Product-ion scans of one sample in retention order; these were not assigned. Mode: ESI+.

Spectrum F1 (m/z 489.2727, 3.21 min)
86.0961   11%
211.1079   8%
211.1464   14%
259.1089   29%
294.2148   8%
372.1894   18%
374.1677   9%
376.1568   9%
487.2243   14%
489.2698   100%

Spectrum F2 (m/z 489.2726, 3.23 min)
86.0956   11%
211.1467   24%
212.1532   13%
213.1255   16%
259.1227   11%
337.1705   12%
372.1985   12%
376.1953   13%
378.1892   16%
489.2725   100%

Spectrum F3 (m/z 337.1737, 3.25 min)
89.0594   13%
133.0901   11%
192.1387   15%
207.0546   12%
210.1166   16%
251.0955   12%
318.2010   14%
329.1863   17%
329.6766   10%
337.1716   100%

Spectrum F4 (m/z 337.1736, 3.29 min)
129.0538   9%
133.0829   10%
166.0894   18%
201.1662   11%
232.1355   9%
244.2310   10%
265.1054   9%
329.1835   21%
335.1398   10%
337.1704   100%

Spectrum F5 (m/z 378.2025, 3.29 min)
230.1401   7%
263.1386   9%
281.1449   9%
338.1428   7%
341.1824   8%
355.1943   7%
359.2182   8%
369.6595   7%
376.1859   17%
378.1978   100%

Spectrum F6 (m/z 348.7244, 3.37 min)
80.0554   30%
89.0589   100%
133.0867   51%
166.0899   75%
177.1160   82%
199.1271   19%
221.1505   19%
340.2163   19%
340.7067   23%
341.2198   19%

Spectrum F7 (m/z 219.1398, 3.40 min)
118.0442   10%
141.0775   14%
163.0789   39%
164.0888   20%
177.0063   10%
178.0936   15%
201.1327   14%
201.1529   11%
210.1090   11%
219.1413   100%

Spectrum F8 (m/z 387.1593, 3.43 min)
116.0712   20%
180.1033   100%
181.1057   15%
273.1246   10%
303.1720   37%
305.1856   24%
306.1930   7%
384.7069   12%
385.1334   9%
385.2148   9%

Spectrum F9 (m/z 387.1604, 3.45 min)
116.0706   8%
120.0830   5%
180.1034   100%
181.1088   6%
213.1225   4%
303.1692   14%
305.1863   15%
384.7094   24%
385.1618   5%
385.2178   10%

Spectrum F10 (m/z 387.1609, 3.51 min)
89.0562   10%
180.1031   100%
181.1059   14%
213.1292   9%
245.1382   10%
273.1257   13%
384.7072   9%
385.1284   12%
385.1665   11%
385.2103   15%

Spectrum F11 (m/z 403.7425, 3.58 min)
89.0591   70%
133.0840   64%
177.1126   36%
188.1069   24%
210.1180   39%
232.1300   32%
287.1374   38%
298.1643   26%
395.2279   100%
395.7331   44%

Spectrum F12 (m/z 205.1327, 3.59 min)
110.0679   5%
169.0161   5%
173.0897   9%
178.1281   5%
180.9912   6%
183.0604   8%
189.0926   4%
191.9256   7%
195.0931   8%
205.1338   100%

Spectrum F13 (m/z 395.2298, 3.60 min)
89.0589   9%
130.0624   7%
133.0869   10%
209.1087   10%
213.1268   36%
214.1272   8%
227.1190   100%
255.1140   44%
256.1154   8%
283.1080   20%

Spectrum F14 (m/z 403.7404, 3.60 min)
80.0523   21%
89.0594   97%
102.0697   25%
133.0865   88%
140.0714   21%
177.1129   100%
199.1285   44%
221.1393   37%
243.1549   27%
395.2239   46%

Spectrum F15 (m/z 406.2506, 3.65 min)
89.0601   75%
102.0677   16%
131.0716   11%
133.0879   63%
155.0983   11%
177.1121   25%
199.1252   40%
221.1362   10%
386.1697   23%
404.1769   100%

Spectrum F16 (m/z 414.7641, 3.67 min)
89.0590   100%
133.0857   52%
144.0788   29%
155.1017   17%
166.0926   17%
177.1140   30%
199.1261   25%
221.1410   26%
227.1205   21%
406.2488   16%

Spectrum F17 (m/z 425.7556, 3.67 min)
89.0589   100%
133.0860   89%
155.0992   25%
177.1133   64%
221.1400   21%
265.1676   22%
353.2517   31%
371.2581   28%
417.2393   51%
424.1870   52%

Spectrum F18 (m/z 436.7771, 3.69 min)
89.0589   80%
133.0868   100%
166.0919   14%
177.1143   52%
188.1052   24%
199.1271   23%
210.1183   17%
221.1397   28%
243.1554   13%
428.2646   20%

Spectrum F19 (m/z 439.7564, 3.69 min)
89.0597   100%
133.0867   90%
144.0791   27%
166.0906   49%
177.1125   41%
188.1064   50%
232.1303   40%
254.1452   15%
428.7643   20%
439.7626   15%

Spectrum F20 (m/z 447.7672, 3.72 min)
89.0583   69%
133.0866   45%
177.1122   28%
188.1052   20%
232.1309   20%
254.1497   25%
428.2654   37%
436.7767   27%
439.2538   100%
439.7562   35%

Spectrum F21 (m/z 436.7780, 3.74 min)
89.0592   100%
133.0861   68%
144.0820   16%
155.1003   16%
166.0900   26%
177.1120   47%
199.1258   33%
221.1405   28%
243.1574   16%
428.2634   28%

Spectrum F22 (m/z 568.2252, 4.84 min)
177.1140   10%
393.2114   20%
411.2234   56%
412.2267   11%
429.2325   35%
447.2419   27%
527.1979   51%
528.2031   16%
545.2100   100%
546.2136   26%

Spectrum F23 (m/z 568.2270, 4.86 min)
393.2151   17%
411.2248   39%
412.2268   10%
429.2348   30%
447.2453   24%
465.2517   10%
527.1996   58%
528.2015   12%
545.2114   100%
546.2144   14%

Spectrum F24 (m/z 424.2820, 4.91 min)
89.0625   17%
102.0690   12%
116.0703   16%
124.0825   10%
168.1414   32%
196.1337   100%
309.2194   62%
310.2154   13%
371.2663   16%
389.2664   25%

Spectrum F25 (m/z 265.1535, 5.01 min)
159.1162   41%
183.0819   29%
206.1120   33%
215.1257   58%
224.1223   71%
233.1313   100%
236.1330   59%
242.1414   36%
254.1434   85%
263.1554   64%

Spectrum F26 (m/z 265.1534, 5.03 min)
159.1168   40%
176.0809   32%
206.1135   37%
215.1111   24%
224.1249   36%
225.0773   26%
233.1310   100%
242.1366   35%
254.1508   53%
263.1520   68%

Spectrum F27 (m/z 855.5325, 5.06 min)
393.2178   20%
411.2214   23%
429.2338   22%
445.2510   10%
446.2701   8%
447.2430   55%
465.2537   37%
483.2643   70%
484.2611   18%
855.5300   100%

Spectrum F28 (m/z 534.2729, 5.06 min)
89.0593   15%
133.0870   20%
411.2210   17%
429.2295   23%
447.2463   41%
465.2558   28%
483.2661   100%
493.2483   12%
511.2608   73%
531.3607   20%

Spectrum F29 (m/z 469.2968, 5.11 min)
355.2661   64%
410.2618   45%
411.2212   31%
419.2654   51%
419.7668   27%
429.2326   51%
447.2422   100%
457.7876   56%
458.2894   42%
465.2538   93%

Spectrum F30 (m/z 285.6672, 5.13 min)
206.1154   15%
207.1043   11%
215.1203   53%
224.1258   100%
233.1302   27%
242.1400   38%
251.1416   25%
260.1458   22%
263.1538   16%
272.1599   22%

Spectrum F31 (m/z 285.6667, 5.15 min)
197.1064   27%
206.1177   32%
215.1216   41%
224.1268   100%
225.1310   24%
233.1317   76%
242.1366   67%
251.1456   52%
260.1491   73%
272.1592   42%

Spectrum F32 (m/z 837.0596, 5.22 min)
355.2643   63%
373.2760   43%
429.2315   23%
431.2803   100%
432.2818   31%
447.2445   44%
465.2550   36%
632.4143   44%
632.9161   25%
837.0569   37%

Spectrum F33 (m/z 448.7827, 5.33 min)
353.2480   25%
355.2651   31%
427.2602   27%
429.2310   43%
436.2661   57%
437.2761   47%
437.7798   25%
446.2793   100%
446.7810   35%
447.2440   92%

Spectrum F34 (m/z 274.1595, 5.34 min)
188.0923   35%
215.1212   42%
223.7512   26%
224.1268   100%
232.1104   33%
233.1369   47%
242.1416   26%
260.1474   40%
260.1986   27%
263.1519   51%

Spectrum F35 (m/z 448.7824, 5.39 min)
355.2641   46%
356.2708   15%
411.2243   13%
419.2652   29%
428.2667   16%
429.2265   36%
437.2748   66%
446.2809   100%
446.7825   62%
447.2441   99%

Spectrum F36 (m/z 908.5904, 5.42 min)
215.1813   5%
339.2686   9%
340.2682   5%
464.2833   100%
465.2885   31%
466.2891   9%
482.2959   13%
483.2940   6%
500.3027   59%
501.3057   19%

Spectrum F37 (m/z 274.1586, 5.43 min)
204.0925   21%
215.1222   26%
224.1245   64%
226.1199   20%
233.1348   38%
245.1398   26%
251.1423   21%
260.1500   30%
263.1518   32%
272.1563   100%

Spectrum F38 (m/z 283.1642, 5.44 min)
185.0840   16%
206.1190   27%
215.1205   58%
224.1273   100%
233.1323   53%
242.1359   25%
260.1476   17%
263.1543   11%
272.1587   14%
274.1579   19%

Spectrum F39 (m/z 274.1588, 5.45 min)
160.0754   21%
215.1310   23%
224.1250   100%
233.1257   30%
253.1302   22%
255.1334   29%
259.1759   25%
260.1422   38%
263.1529   65%
272.1536   62%

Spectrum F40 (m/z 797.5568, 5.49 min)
353.2501   60%
354.2523   14%
355.2665   11%
371.2589   100%
372.2621   32%
373.2702   15%
389.2705   60%
390.2751   16%
391.2839   21%
407.2866   6%

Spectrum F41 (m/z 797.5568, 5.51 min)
353.2533   73%
354.2511   17%
355.2657   37%
371.2594   100%
372.2641   23%
373.2711   36%
387.2577   21%
389.2728   71%
390.2711   19%
391.2870   36%

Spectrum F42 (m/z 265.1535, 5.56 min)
206.1139   21%
215.1194   29%
223.1194   44%
224.1243   94%
232.1246   31%
233.1324   100%
241.1286   68%
242.1366   97%
254.1435   34%
263.1518   36%

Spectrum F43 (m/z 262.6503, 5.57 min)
215.1232   74%
223.1170   49%
224.1246   100%
232.1206   48%
233.1282   77%
241.1285   79%
242.1360   75%
251.1446   48%
254.1435   39%
261.1293   42%

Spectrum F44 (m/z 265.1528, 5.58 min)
215.1173   31%
223.1222   36%
224.1247   100%
232.1192   20%
233.1360   59%
234.1365   15%
241.1265   28%
242.1357   73%
251.1438   18%
254.1502   46%

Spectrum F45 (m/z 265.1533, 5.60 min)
214.1095   19%
215.1199   28%
223.1183   26%
224.1261   100%
232.1252   39%
233.1319   49%
241.1296   34%
242.1375   73%
251.1398   38%
254.1435   29%

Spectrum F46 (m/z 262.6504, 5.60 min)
206.1148   24%
214.1124   27%
224.1250   90%
232.1243   100%
233.1324   88%
235.0646   29%
241.1298   73%
242.1341   52%
251.1463   52%
253.1385   32%

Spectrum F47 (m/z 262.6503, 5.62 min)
223.1090   44%
224.1271   72%
232.1230   100%
233.1298   96%
240.1279   40%
241.1272   63%
242.1371   45%
250.1307   36%
253.1367   42%
261.1321   50%

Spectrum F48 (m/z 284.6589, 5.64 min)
214.1107   22%
223.1183   91%
232.1229   100%
233.1334   30%
241.1256   51%
250.1340   27%
253.1435   27%
262.1460   30%
271.1496   82%
273.1501   55%

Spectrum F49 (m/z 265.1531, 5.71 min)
224.1267   100%
232.1250   19%
233.1313   88%
234.1376   14%
241.1340   15%
242.1386   81%
245.1409   14%
251.1402   35%
254.1482   56%
263.1516   45%

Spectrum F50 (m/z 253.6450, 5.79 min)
81.0685   26%
134.1134   11%
197.0055   13%
224.1234   29%
233.1308   30%
234.1343   12%
235.1162   19%
242.1374   100%
244.1293   11%
251.1451   13%

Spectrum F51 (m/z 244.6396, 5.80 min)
107.0860   5%
135.1178   6%
160.9524   4%
170.0777   8%
190.0908   5%
196.0966   5%
215.1228   19%
224.1259   53%
233.1280   45%
242.1363   100%

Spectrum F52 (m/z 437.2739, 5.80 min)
199.1715   18%
246.1529   19%
355.2637   100%
356.2700   38%
374.2764   20%
392.2352   17%
399.3230   17%
409.7434   25%
426.2900   18%
427.1929   40%

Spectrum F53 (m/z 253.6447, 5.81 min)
81.0696   13%
203.1046   16%
219.0766   14%
224.1369   16%
233.1341   47%
235.1160   32%
241.1203   17%
242.1381   100%
243.1396   21%
251.1390   24%

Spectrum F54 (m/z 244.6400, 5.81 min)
81.0679   5%
93.0689   5%
177.0874   5%
196.0953   5%
206.1148   9%
212.1562   4%
215.1224   5%
224.1272   35%
233.1312   52%
242.1377   100%

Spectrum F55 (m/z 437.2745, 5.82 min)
145.1027   12%
199.1487   14%
221.1427   11%
355.2640   100%
407.1670   13%
409.1840   13%
410.1823   12%
419.2558   15%
427.1808   15%
435.2662   10%

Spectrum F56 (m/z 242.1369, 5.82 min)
81.0731   7%
170.0816   9%
197.1180   10%
211.1447   6%
224.1243   69%
233.0808   9%
233.1316   83%
233.2841   7%
239.2388   7%
242.1364   100%

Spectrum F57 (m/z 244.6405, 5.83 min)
178.0955   5%
197.1156   5%
199.1434   5%
206.1081   6%
215.1243   21%
224.1267   46%
233.1321   63%
242.1011   9%
242.1370   100%
243.1399   8%

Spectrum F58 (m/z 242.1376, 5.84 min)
161.0934   5%
178.0968   7%
196.1014   6%
197.1089   10%
203.0944   7%
215.1091   7%
224.1255   57%
232.1302   5%
233.1319   87%
242.1367   100%

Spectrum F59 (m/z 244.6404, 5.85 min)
105.0710   12%
157.1005   8%
176.0805   10%
179.0766   8%
185.1391   9%
201.0918   7%
224.1272   98%
233.1324   64%
234.1377   7%
242.1356   100%

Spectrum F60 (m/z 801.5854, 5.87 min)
337.2569   4%
355.2646   91%
356.2678   25%
373.2751   100%
374.2788   24%
375.2840   3%
389.2682   5%
391.2856   22%
392.2901   5%
801.5895   5%

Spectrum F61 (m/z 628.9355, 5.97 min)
135.1178   7%
161.1349   7%
357.2809   100%
358.2817   18%
413.2379   19%
431.2518   26%
449.2581   68%
450.2601   15%
451.2675   7%
467.2673   9%

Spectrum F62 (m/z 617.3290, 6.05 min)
180.0985   9%
202.0846   44%
313.1534   60%
315.1691   100%
325.1518   34%
357.2783   23%
411.1977   10%
615.3119   19%
615.3647   9%
617.3309   70%

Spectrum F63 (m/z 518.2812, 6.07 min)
413.2366   69%
431.2491   94%
432.2580   17%
449.2602   67%
450.2571   19%
465.2428   16%
467.2686   43%
468.2715   15%
495.2617   100%
496.2647   17%

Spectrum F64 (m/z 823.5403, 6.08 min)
357.2833   28%
413.2704   15%
415.2788   13%
429.2629   42%
431.2727   60%
432.2548   18%
449.2602   100%
450.2660   28%
821.5339   22%
823.5372   77%

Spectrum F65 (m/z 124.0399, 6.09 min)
108.0449   2%
124.0395   100%

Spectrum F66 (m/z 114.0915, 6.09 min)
108.9565   7%
114.0911   100%

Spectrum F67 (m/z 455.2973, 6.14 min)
161.1271   5%
164.0525   5%
233.1573   6%
415.2827   7%
429.2241   6%
432.2597   6%
447.2408   7%
453.1904   34%
453.2533   6%
455.2984   100%

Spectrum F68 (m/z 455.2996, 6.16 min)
135.1189   5%
181.2200   3%
227.1160   4%
289.7870   3%
411.2290   4%
413.2661   3%
437.3445   4%
453.1888   50%
453.2522   8%
455.2980   100%

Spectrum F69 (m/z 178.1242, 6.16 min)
83.0891   9%
119.0477   13%
138.1056   10%
140.0914   6%
149.0084   6%
167.0224   18%
178.1246   100%

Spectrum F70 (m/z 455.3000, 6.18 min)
93.0676   4%
118.0896   4%
145.0963   4%
147.1209   4%
343.2070   4%
412.2774   4%
415.2112   5%
453.1902   23%
453.2871   4%
455.2987   100%

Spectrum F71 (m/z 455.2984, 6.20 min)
149.0872   4%
211.1219   4%
233.0581   3%
363.2604   4%
415.2859   5%
440.7911   4%
453.1866   15%
453.2942   4%
453.3246   4%
455.2986   100%

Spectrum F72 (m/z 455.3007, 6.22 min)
132.1105   5%
171.1188   5%
358.2867   10%
364.2263   5%
364.2707   5%
371.2564   8%
415.2810   5%
449.2577   6%
453.1870   34%
455.2984   100%

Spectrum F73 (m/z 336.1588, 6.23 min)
93.0480   15%
97.0626   18%
136.0542   46%
149.0130   15%
219.1405   23%
271.1273   16%
316.2877   38%
317.2973   17%
319.7137   15%
334.2988   100%

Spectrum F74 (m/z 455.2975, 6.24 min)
130.0776   8%
161.0941   6%
257.1918   6%
411.7243   7%
415.2801   16%
416.2890   6%
423.7056   6%
447.2432   9%
453.1886   25%
455.2992   100%

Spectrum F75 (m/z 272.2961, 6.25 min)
169.0210   3%
210.1034   3%
214.2471   3%
218.1259   3%
225.2446   3%
229.1414   8%
236.1568   4%
254.2459   7%
257.1721   5%
272.2968   100%

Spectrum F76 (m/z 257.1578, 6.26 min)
91.0533   22%
107.0831   18%
196.1089   20%
224.1278   100%
229.1476   18%
233.1285   23%
236.1307   19%
237.1356   24%
239.1423   25%
242.1338   20%

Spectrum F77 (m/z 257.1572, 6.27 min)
107.0861   18%
121.1040   16%
144.0616   16%
200.1196   19%
224.1284   100%
225.1358   79%
233.1345   28%
234.1447   26%
237.1321   24%
239.1519   16%

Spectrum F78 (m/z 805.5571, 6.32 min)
357.2784   2%
391.2853   2%
410.2601   2%
413.2678   100%
414.2715   27%
415.2819   16%
416.2839   3%
431.2780   4%
803.5422   8%
805.5586   2%

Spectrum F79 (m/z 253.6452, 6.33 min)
143.0532   25%
159.1257   32%
161.1314   26%
188.1166   31%
215.2388   30%
216.8383   32%
224.1271   100%
233.1342   43%
242.1340   53%
243.0995   29%

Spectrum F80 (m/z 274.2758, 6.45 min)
127.0423   14%
135.1164   16%
168.0772   15%
178.1001   15%
224.1236   17%
233.1322   29%
252.1470   20%
253.1432   13%
254.1493   31%
274.2773   100%

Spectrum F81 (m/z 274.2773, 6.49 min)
123.1168   27%
224.1242   38%
244.0934   28%
245.1417   53%
247.1448   28%
253.1048   37%
254.1432   39%
262.0953   31%
265.1585   38%
274.2747   100%

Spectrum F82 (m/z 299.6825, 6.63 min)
215.1220   14%
220.1315   17%
224.1266   31%
229.1368   17%
238.1375   18%
247.1475   78%
256.1534   94%
265.1591   100%
274.1645   16%
286.1728   13%

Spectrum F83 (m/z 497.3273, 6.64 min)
429.2849   10%
438.2901   18%
447.2938   8%
457.2643   17%
459.3064   12%
465.3055   46%
465.8091   26%
474.3120   100%
474.8126   48%
475.2711   17%

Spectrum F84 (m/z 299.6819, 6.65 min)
215.1217   39%
224.1271   24%
229.1346   27%
238.1417   21%
247.1482   33%
256.1529   100%
259.1566   18%
265.1573   76%
268.1625   18%
274.1618   19%

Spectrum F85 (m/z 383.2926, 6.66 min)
119.0832   7%
123.1180   6%
159.1147   10%
161.1339   11%
163.1123   7%
173.1306   12%
213.0404   8%
337.2473   10%
367.3037   6%
383.2872   100%

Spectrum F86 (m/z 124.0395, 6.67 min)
96.0456   3%
124.0396   100%

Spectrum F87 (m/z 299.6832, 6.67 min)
135.1185   20%
159.1190   23%
233.1322   16%
247.1465   48%
256.1516   100%
257.1520   16%
265.1586   92%
268.1615   14%
274.1640   29%
277.1669   19%

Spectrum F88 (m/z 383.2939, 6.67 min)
123.1132   14%
131.0898   17%
161.1331   15%
173.1374   16%
174.1380   11%
185.1309   12%
213.1645   11%
329.2537   15%
337.2548   30%
383.2883   100%

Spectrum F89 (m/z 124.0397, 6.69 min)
84.9585   2%
124.0403   100%

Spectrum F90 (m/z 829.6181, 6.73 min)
355.2653   22%
357.2802   79%
358.2878   23%
383.2976   78%
384.3004   18%
401.3080   100%
402.3088   39%
419.3176   30%
420.3245   15%
437.1949   17%

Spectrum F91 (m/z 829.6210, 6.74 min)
337.2580   18%
355.2659   13%
357.2805   85%
358.2854   16%
383.2967   60%
384.2991   17%
401.3076   100%
402.3088   18%
419.3170   28%
420.3142   16%

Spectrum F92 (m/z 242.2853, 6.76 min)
144.0414   10%
150.1405   10%
167.1440   8%
177.9585   9%
195.1131   8%
197.1593   8%
198.9775   11%
204.0994   12%
235.9948   11%
242.2868   100%

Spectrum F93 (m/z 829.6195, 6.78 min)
357.2806   100%
358.2843   26%
375.2899   11%
383.2941   29%
401.3064   46%
402.3116   13%
419.3181   12%
437.1936   14%
630.4364   13%
829.6207   14%

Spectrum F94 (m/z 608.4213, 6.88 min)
357.2810   48%
358.2844   14%
413.2367   16%
431.2503   21%
449.2578   26%
450.2608   8%
467.2704   12%
599.4182   7%
599.9167   7%
608.4211   100%

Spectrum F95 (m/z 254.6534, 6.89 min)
109.1018   11%
137.0536   17%
149.0605   11%
170.0801   12%
177.0751   9%
204.1125   12%
225.1335   86%
234.1385   100%
237.1455   13%
243.1412   24%

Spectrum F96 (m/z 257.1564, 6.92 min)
93.0695   8%
177.0850   7%
216.1313   13%
225.1355   76%
234.1411   100%
235.1485   8%
237.1438   18%
243.1461   15%
246.1496   58%
255.1532   14%

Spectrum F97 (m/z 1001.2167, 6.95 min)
357.2796   100%
358.2838   27%
449.2596   21%
608.4242   84%
608.9236   77%
609.4254   28%
804.5642   32%
805.0681   24%
823.5443   23%
824.5401   20%

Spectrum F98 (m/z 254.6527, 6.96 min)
144.0638   9%
150.0592   8%
216.1283   11%
224.1227   9%
225.1330   55%
233.1321   9%
234.1382   100%
237.1557   8%
243.1481   14%
246.1513   15%

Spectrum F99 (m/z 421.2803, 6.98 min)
119.0855   30%
159.1188   27%
235.1707   24%
337.2514   28%
357.2823   40%
383.2945   68%
384.2986   25%
401.3056   100%
402.3086   44%
419.3182   74%

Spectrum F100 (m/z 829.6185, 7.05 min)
307.2693   15%
337.2538   16%
357.2813   100%
358.2838   34%
383.2935   28%
401.3060   25%
402.3106   12%
419.3165   26%
437.1929   30%
440.2805   21%

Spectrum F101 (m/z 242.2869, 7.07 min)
99.1186   11%
149.0172   10%
170.0887   13%
195.0170   10%
205.1199   8%
206.1230   8%
207.0579   11%
226.1806   9%
230.1372   10%
242.2880   100%

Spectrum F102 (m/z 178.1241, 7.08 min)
91.0507   5%
119.0478   21%
149.0112   7%
155.9800   9%
160.1314   7%
163.0750   4%
178.1249   100%

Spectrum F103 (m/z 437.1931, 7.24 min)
171.1212   11%
173.1240   11%
299.2626   11%
304.1116   11%
381.7227   11%
401.3075   21%
401.3457   10%
418.3013   12%
435.2018   11%
437.1939   100%

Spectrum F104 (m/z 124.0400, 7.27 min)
85.0857   3%
124.0401   100%

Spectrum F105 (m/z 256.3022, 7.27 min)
149.0180   13%
161.0822   10%
172.9564   15%
184.9886   17%
215.1016   9%
219.1348   10%
221.0900   11%
225.1313   9%
239.1546   9%
256.3019   100%

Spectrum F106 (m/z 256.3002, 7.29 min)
110.9487   9%
184.0892   8%
209.9827   7%
213.1624   6%
218.1137   7%
219.2194   7%
225.1361   8%
229.1458   6%
236.1399   6%
256.3006   100%

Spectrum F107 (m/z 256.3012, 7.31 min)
81.0625   11%
83.0888   9%
96.0892   13%
135.1239   9%
162.1395   11%
162.9970   15%
167.0231   11%
228.1043   11%
237.2247   10%
256.3003   100%

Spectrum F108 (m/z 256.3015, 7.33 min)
99.0458   8%
121.0945   7%
137.0932   7%
175.0247   7%
199.1690   7%
202.2003   7%
219.2142   7%
225.1434   8%
238.1443   8%
256.3015   100%

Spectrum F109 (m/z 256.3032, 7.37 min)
177.1684   11%
184.9889   10%
212.0703   10%
218.0704   12%
230.0999   15%
234.1428   26%
237.2220   12%
239.1562   17%
241.0544   10%
256.3035   100%

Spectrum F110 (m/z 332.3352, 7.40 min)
117.0767   8%
119.0872   45%
133.1052   8%
164.1451   21%
212.2372   12%
238.2255   10%
241.2722   7%
289.8771   9%
314.1197   6%
332.3365   100%

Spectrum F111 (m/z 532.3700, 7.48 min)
83.0869   6%
155.0879   6%
201.0707   22%
203.0684   6%
226.1333   6%
516.3329   7%
529.3168   7%
529.3514   12%
530.3233   7%
532.3688   100%

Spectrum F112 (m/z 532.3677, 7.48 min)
124.9036   11%
164.9870   9%
201.0692   28%
211.1279   12%
215.0695   8%
232.0912   8%
260.1188   15%
337.1955   9%
513.3891   9%
532.3681   100%

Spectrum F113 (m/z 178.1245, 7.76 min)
83.0476   8%
119.0487   11%
131.0562   6%
137.0092   5%
150.1050   5%
166.9998   4%
167.0234   5%
171.9146   5%
178.1247   100%

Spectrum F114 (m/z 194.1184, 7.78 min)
89.0612   19%
130.9993   10%
135.0474   47%
140.0477   14%
151.0319   10%
161.1317   14%
167.0245   17%
194.1212   100%

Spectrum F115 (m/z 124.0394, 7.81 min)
123.0538   13%
123.0847   2%
123.0989   5%
124.0393   100%
124.0638   7%
124.0899   12%

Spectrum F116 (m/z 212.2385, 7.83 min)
114.1178   7%
162.0139   19%
190.0403   10%
192.9999   6%
209.1353   12%
212.2375   100%

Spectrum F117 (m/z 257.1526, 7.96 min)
81.0679   72%
85.1000   56%
149.0104   100%
175.0754   59%
197.0382   66%
239.1533   75%
245.1415   34%
250.1646   62%
257.1500   84%

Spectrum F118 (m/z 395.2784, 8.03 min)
179.1011   7%
187.1497   8%
189.1729   13%
191.1575   7%
305.1680   14%
336.8023   8%
379.3204   9%
389.2241   9%
393.2567   8%
395.2753   100%

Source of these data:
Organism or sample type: Mus musculus
Instrument: maXis
Preparation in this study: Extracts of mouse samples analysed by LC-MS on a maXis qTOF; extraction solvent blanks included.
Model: MUP-uPA
Project: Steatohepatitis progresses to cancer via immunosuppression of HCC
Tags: HCC, NAFLD, NASH
